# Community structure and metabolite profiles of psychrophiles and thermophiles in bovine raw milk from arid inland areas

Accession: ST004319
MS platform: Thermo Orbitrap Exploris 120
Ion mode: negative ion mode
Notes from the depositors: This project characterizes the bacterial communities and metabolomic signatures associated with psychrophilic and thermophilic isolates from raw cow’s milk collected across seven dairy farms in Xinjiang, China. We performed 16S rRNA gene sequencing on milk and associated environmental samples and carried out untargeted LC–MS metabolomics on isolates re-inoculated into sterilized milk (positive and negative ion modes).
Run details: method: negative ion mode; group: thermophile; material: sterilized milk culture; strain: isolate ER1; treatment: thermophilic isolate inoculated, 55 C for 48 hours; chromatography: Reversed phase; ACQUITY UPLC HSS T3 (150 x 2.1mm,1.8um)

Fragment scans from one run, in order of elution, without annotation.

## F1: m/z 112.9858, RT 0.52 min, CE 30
44.998;100|95.953;40

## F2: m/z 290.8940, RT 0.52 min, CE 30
120.497;93|180.598;100

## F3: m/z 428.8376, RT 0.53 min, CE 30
64.201;35|67.616;33|90.913;33|
116.929;100|415.918;35

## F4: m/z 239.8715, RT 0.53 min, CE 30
118.005;9|118.147;9|145.146;11|
221.862;17|239.872;100

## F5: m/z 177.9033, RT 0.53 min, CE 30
42.929;30|60.040;35|62.295;33|
62.438;32|62.606;35|75.581;29|
177.903;100

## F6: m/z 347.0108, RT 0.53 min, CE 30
129.056;23|173.046;100|183.003;11|
271.802;10|271.962;12|292.892;11

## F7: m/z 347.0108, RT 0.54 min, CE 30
53.599;86|81.753;79|194.446;80|
198.398;85|236.645;100|275.354;85

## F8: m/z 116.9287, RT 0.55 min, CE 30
73.030;1|99.926;2|116.929;100

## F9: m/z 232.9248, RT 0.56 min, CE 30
50.985;13|112.120;14|214.915;54|
232.925;100

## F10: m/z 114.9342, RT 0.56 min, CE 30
59.014;5|69.026;5|86.893;7|
114.934;100

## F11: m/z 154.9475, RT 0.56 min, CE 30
60.931;13|74.051;14|111.020;29|
134.838;12|154.948;100

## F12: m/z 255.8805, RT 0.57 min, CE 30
62.147;34|73.465;35|237.869;65|
255.882;100

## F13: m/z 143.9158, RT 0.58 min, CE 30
99.046;12|99.926;100|143.917;27

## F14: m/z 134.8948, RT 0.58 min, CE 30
48.036;9|50.059;10|81.087;8|
134.895;100

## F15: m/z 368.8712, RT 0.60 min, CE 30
51.102;83|59.422;97|62.652;84|
95.246;85|111.761;99|227.470;100|
296.695;86

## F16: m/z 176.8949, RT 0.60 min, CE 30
106.929;25|114.087;25|147.966;28|
176.896;100

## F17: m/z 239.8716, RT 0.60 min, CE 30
78.398;9|212.574;9|222.862;14|
239.871;100

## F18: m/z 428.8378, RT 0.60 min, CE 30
54.277;41|59.443;37|60.539;41|
69.344;39|71.931;36|75.255;35|
91.077;36|116.929;100|330.549;39

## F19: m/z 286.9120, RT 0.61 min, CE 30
60.017;19|86.860;17|227.129;20|
232.924;100

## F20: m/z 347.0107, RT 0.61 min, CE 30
75.098;46|94.017;41|120.120;49|
173.045;100|262.142;40|264.935;44

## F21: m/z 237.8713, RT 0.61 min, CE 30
219.862;10|220.859;8|237.871;100

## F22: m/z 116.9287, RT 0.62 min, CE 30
73.030;1|99.926;2|116.929;100

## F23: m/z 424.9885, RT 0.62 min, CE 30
86.112;31|113.098;25|173.047;100|
239.996;24|281.957;29|340.898;28

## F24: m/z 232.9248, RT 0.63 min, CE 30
51.212;15|70.340;14|109.588;14|
118.099;14|120.319;15|123.775;14|
175.630;15|214.915;40|232.926;100

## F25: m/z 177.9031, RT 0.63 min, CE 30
74.428;22|77.237;21|102.330;22|
146.116;22|177.903;100

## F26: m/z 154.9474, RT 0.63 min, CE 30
44.917;16|51.922;20|111.020;26|
154.948;100

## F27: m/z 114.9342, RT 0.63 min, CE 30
49.043;5|49.767;5|64.596;5|
114.934;100

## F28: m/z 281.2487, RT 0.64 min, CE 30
86.810;15|162.755;16|253.831;13|
281.247;100

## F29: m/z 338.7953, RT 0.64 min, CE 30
160.864;25|184.137;26|337.147;26|
338.799;100

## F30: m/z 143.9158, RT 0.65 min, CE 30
96.927;8|99.926;100|103.902;8|
143.916;19

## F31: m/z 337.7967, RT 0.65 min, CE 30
138.005;13|319.787;32|320.790;17|
337.797;100

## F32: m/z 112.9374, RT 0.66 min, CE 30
42.958;1|44.998;5|55.041;1|
68.996;3|69.035;1|95.952;3|
112.938;100

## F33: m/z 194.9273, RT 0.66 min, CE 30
96.960;7|176.895;100|177.895;5

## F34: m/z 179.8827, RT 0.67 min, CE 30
41.131;10|62.207;10|64.043;10|
71.007;12|85.257;10|107.397;10|
179.883;100

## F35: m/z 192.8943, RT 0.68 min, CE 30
96.960;22|112.938;20|174.901;100

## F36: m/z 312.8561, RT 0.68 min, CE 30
102.036;10|156.896;29|239.873;22|
240.871;100

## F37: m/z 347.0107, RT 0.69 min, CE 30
53.471;55|56.465;48|60.611;53|
70.158;54|90.986;51|105.653;56|
131.302;51|152.166;53|173.045;100

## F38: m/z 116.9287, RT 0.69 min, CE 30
73.030;1|99.926;2|116.929;100

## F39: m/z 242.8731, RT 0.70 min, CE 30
78.076;10|106.016;10|115.121;11|
211.907;12|211.934;12|224.861;13|
236.015;10|242.873;100

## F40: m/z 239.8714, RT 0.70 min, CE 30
70.142;14|73.419;14|162.749;14|
176.007;13|193.488;14|239.871;100
